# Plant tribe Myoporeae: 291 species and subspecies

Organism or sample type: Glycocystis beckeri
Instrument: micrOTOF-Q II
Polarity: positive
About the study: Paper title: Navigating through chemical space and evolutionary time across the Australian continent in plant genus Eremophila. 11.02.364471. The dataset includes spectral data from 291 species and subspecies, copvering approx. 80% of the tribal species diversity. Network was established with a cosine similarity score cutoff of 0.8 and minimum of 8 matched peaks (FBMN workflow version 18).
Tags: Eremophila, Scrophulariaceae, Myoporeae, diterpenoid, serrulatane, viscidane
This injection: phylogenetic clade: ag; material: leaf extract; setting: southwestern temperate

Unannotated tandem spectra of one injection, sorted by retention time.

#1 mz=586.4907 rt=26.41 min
71.085 39
81.071 38
109.102 39
123.115 45
129.092 88
135.118 37
137.140 58
149.135 33
157.124 48
185.151 37
193.225 34
195.207 32
219.211 115
237.220 409
238.230 96
255.233 999
256.228 201

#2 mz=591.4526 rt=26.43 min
337.230 86
338.246 29
531.426 93
591.455 999

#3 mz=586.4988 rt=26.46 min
71.092 44
81.068 31
100.125 35
109.101 38
111.116 34
121.105 32
123.114 58
129.094 58
135.113 39
139.115 43
153.123 49
157.118 78
163.145 33
181.158 46
185.156 38
199.163 70
219.209 174
220.211 91
237.220 455
238.224 119
255.232 999
256.232 183

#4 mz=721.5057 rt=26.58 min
661.511 50
721.515 999

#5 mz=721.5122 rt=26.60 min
130.077 23
149.098 22
661.457 21
661.517 22
721.515 999

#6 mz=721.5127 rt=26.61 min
661.493 27
661.546 22
721.518 999

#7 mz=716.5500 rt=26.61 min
237.215 44
251.243 57
311.261 725
311.389 49
312.252 170
325.273 710
326.278 148
329.286 65
353.263 51
371.281 143
385.293 183
386.292 80
561.487 999
562.497 382
562.577 124
563.484 67
563.551 54
580.498 57
621.513 117
621.587 87
622.513 84
681.524 56

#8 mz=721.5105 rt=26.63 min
314.253 999

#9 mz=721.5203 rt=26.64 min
662.527 18
721.519 999

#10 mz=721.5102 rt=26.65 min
661.546 659
662.499 999

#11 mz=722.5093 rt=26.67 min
661.506 874
720.604 999

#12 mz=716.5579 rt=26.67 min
219.205 77
251.235 64
311.257 999
312.255 266
312.306 78
325.275 830
326.272 310
343.293 49
371.281 169
372.286 81
385.287 162
386.285 120
561.490 816
561.664 61
562.491 404
563.487 67
579.515 43
580.497 60
621.503 166
622.508 95
623.623 46
681.517 54

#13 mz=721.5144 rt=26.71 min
661.496 30
721.520 999

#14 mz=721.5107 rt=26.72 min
661.507 999

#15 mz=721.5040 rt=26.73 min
328.324 644
407.259 999
661.494 683
685.870 881

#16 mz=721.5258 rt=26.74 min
393.239 18
721.520 999

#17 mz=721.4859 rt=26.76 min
661.483 999

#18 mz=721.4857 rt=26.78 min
313.262 953
327.273 999

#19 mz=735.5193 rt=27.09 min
325.256 999

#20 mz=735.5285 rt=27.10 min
735.539 999
735.758 54

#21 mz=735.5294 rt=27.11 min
734.528 29
735.533 999

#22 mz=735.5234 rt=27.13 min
675.504 999

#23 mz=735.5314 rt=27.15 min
675.520 15
676.543 17
735.534 999

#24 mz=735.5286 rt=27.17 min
675.580 16
733.552 17
735.536 999

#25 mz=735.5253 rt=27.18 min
494.998 10
675.522 21
703.011 12
735.531 999

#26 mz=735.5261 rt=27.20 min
253.170 8
675.523 18
735.534 999

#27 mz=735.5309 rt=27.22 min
670.939 15
675.502 17
735.534 999

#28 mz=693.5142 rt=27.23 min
603.250 47
616.642 58
693.524 999
